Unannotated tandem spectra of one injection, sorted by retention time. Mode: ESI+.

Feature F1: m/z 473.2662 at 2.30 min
strong (>30%): 473.2689
medium (5-30%): 59.0626 295.1978 353.1493
weak (<5%): 152.1128 195.0606 301.1344 353.2434 355.2233 377.2022 406.3468 413.2140 413.2567 413.2794 415.2146 438.3625 455.3404 456.3714 456.3947

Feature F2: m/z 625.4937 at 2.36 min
strong (>30%): 524.3652 625.4965
medium (5-30%): 184.0748 524.3915 525.3705 525.3983
weak (<5%): 59.0625 104.1075 459.2088 563.3127 563.3362

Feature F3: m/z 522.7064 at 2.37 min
strong (>30%): 184.0741 504.3362 504.4164
medium (5-30%): 104.1082 166.0590 506.3866
weak (<5%): 95.0903

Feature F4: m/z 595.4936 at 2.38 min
strong (>30%): 559.4730 577.4790 595.4969
medium (5-30%): 185.1150 317.1172 375.3559 391.3621 405.3732 421.3831 429.3591 435.3436 447.3756 449.3524 463.3709 523.4506 541.4588 560.4590 560.4841 578.4969
weak (<5%): 109.1008 121.1048 131.0860 139.1123 169.1154 195.1433 249.2190 263.2342 273.2512 279.2321 293.2477 315.2637 393.3055 419.3979 525.3572 545.3802 560.4423

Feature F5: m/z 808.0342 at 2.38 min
strong (>30%): 546.3516
medium (5-30%): 487.2816 808.0342
weak (<5%): 547.3475

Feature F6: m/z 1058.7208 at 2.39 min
strong (>30%): 1058.7209
medium (5-30%): 524.3677 546.3502 1047.7401
weak (<5%): 487.2826 525.3790 526.3699 797.0195 1048.7380

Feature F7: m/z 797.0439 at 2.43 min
strong (>30%): 524.3693 546.3534 797.0393
medium (5-30%): 487.2852
weak (<5%): 104.1077 184.0716 506.3555 506.3747 547.3660 627.4898

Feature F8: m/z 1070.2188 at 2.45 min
strong (>30%): 546.3527 547.3567 1070.2147
medium (5-30%): 487.2791
weak (<5%): 104.1073 488.2819 538.3847 805.0240

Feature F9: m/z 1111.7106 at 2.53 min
strong (>30%): 546.3524
medium (5-30%): 475.3632 487.2675 659.2838
weak (<5%): 474.3515 474.3713 475.3834 660.2818 661.2988 829.4232 1051.5510

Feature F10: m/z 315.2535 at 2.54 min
strong (>30%): 279.2229 280.2419 298.2699 315.2495
medium (5-30%): 121.1007 149.0151 149.0289 149.0651 217.1105 280.2300 297.2493 298.2125 298.2527

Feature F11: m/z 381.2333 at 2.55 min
strong (>30%): 321.2115
medium (5-30%): 381.2359
weak (<5%): 102.1292 322.2047

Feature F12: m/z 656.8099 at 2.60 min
strong (>30%): 583.2476 637.2994 639.3079
medium (5-30%): 527.1881 581.2441 582.2457 640.3186 654.3247 656.8062
weak (<5%): 394.0894 471.1201 525.1899 526.1783

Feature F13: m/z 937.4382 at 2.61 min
strong (>30%): 301.1398 659.2861 937.4385
weak (<5%): 637.3110 655.3245

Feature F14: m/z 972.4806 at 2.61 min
strong (>30%): 637.3051
medium (5-30%): 581.2419 654.3307 972.4808
weak (<5%): 525.1790 638.3069

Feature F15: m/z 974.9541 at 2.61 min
strong (>30%): 637.3042 659.2845 974.9547
medium (5-30%): 581.2406 638.3168 654.3323
weak (<5%): 525.1778 638.2932 639.3067 640.3096 655.3344 966.4485

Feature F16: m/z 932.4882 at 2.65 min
strong (>30%): 637.3030 654.3292
medium (5-30%): 581.2390 932.4828

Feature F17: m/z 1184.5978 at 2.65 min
strong (>30%): 531.2736 1184.5983
medium (5-30%): 397.2004 548.2985 637.3055
weak (<5%): 119.0854 411.1797 654.3307

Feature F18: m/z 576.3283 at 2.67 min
strong (>30%): 531.2742 576.3356
medium (5-30%): 119.0890 133.0640 263.1292 279.1562 397.2096 522.4460 558.4534 558.4815
weak (<5%): 150.0282 179.1404 184.0684 307.1208 397.1910 411.1846 462.3627 558.4175

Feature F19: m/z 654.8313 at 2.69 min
strong (>30%): 581.2429 637.3047
medium (5-30%): 337.0240 525.1800 582.2463 638.3096
weak (<5%): 393.0857 469.1174

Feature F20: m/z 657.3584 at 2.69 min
strong (>30%): 640.3143
medium (5-30%): 583.2468 584.2505 637.3032 638.3083 639.3109
weak (<5%): 527.1855 528.1918 581.2398 582.2480

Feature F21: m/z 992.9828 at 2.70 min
strong (>30%): 637.3052 695.3594
medium (5-30%): 581.2466 654.3309 696.3680 992.9973
weak (<5%): 59.0637 637.3558 659.2896

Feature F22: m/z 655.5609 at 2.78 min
strong (>30%): 582.2448 638.3082
medium (5-30%): 526.1840
weak (<5%): 525.1778 581.2425 655.5621

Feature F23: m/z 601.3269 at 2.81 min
strong (>30%): 71.0620
medium (5-30%): 199.0285 303.2335 321.2587 416.2516 541.3467 583.4066 583.4637 583.4910
weak (<5%): 89.0631

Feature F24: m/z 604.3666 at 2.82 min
strong (>30%): 325.2691 604.3627
medium (5-30%): 74.0981 324.2898 326.2707 441.3079 587.4030
weak (<5%): 74.1079 88.1133 119.0905 307.1182 323.2646 324.2712 325.2932 397.2043 531.2567 531.2925 563.3515

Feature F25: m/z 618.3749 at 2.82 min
strong (>30%): 618.3758
medium (5-30%): 88.1131
weak (<5%): 337.2371 337.2449 338.2357 339.2476 340.2406 455.3501 531.2762 558.3293 601.3871

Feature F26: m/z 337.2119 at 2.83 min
strong (>30%): 59.0631 337.2130
medium (5-30%): 279.0964
weak (<5%): 319.2557 319.2999

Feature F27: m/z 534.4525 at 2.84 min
strong (>30%): 279.2340 517.4128 534.4507
medium (5-30%): 119.0886 120.0889 211.1365 237.1855 308.1307 397.0652 399.2055 412.1850 433.1533 475.3066 498.4286 499.3650 517.4469
weak (<5%): 89.0612 104.1111 121.0920 133.0647 134.0654 135.1052 181.0304 201.1608 279.2193 289.2120

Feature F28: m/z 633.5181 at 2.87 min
strong (>30%): 633.5206
medium (5-30%): 59.0632
weak (<5%): 102.1276 103.0883 103.1255 219.1557 353.1935 355.2136 433.1665 491.2114 595.4573

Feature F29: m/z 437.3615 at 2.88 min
strong (>30%): 437.3628
medium (5-30%): 261.0416 377.1221
weak (<5%): 217.0593 256.9724 374.2982 402.3617 419.3574

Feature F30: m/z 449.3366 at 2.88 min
strong (>30%): 59.0623 413.3512
medium (5-30%): 333.2393 431.3633

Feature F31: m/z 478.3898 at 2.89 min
strong (>30%): 88.1123 478.3930

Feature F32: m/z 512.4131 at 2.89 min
strong (>30%): 133.0835 327.1905 327.2153 351.1275 477.4090 495.3957
medium (5-30%): 89.0595 177.1085 477.3933 495.3721

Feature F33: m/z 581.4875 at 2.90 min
strong (>30%): 301.1404 302.1428 303.1452 525.3664 581.4844
medium (5-30%): 59.0643 184.0681 219.1803 494.2246 521.3165 525.3946 563.3751 563.4856
weak (<5%): 525.1989

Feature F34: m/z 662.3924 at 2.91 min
strong (>30%): 662.3975
medium (5-30%): 88.1147
weak (<5%): 59.0649 132.1118 132.1387 184.0695 184.0789 644.4167

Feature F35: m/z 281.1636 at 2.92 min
strong (>30%): 149.0237 150.0271 151.0282
medium (5-30%): 121.0296 206.0882 207.0914
weak (<5%): 81.0693 122.0327 123.0301 155.1370 205.0858 239.1509 263.2321

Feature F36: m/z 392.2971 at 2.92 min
strong (>30%): 149.0242 150.0251
medium (5-30%): 168.0370 279.1750 280.1714
weak (<5%): 121.0260 122.0312 167.0328 357.2049 375.3257

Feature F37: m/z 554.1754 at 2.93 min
strong (>30%): 355.0695 371.0995
medium (5-30%): 207.0306 223.0623 267.0016 281.0534 537.1562 554.1738
weak (<5%): 297.0825 341.0197 445.1204 519.1256

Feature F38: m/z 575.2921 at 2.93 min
strong (>30%): 149.0214 205.0828 279.1671 280.1600 297.1702 377.0962 433.1481 433.1674 557.4529
medium (5-30%): 133.0940 150.0242 206.0829 279.1469 403.3497 441.3788 447.3486 507.2112 557.4850 575.2851
weak (<5%): 59.0650

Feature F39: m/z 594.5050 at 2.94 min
strong (>30%): 559.4753 577.4609 577.4901
medium (5-30%): 279.2350 390.3425 391.3570 463.3725 477.4044 523.4475 536.3994 541.4669 576.4517 594.5061
weak (<5%): 81.0719 119.0834 121.1052 184.0682 279.2192 399.3239 487.0435 505.4390 513.4734 553.2567 559.4222

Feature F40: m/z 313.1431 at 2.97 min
strong (>30%): 91.0546 149.0219 313.1427
medium (5-30%): 205.0767 205.0890 239.0699 263.2372 271.9318
weak (<5%): 59.0626 65.0423 84.0806 97.1037 126.0591 149.1277 183.1425 295.2582

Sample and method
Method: positive mode QTOF
Run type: pooled QC
Data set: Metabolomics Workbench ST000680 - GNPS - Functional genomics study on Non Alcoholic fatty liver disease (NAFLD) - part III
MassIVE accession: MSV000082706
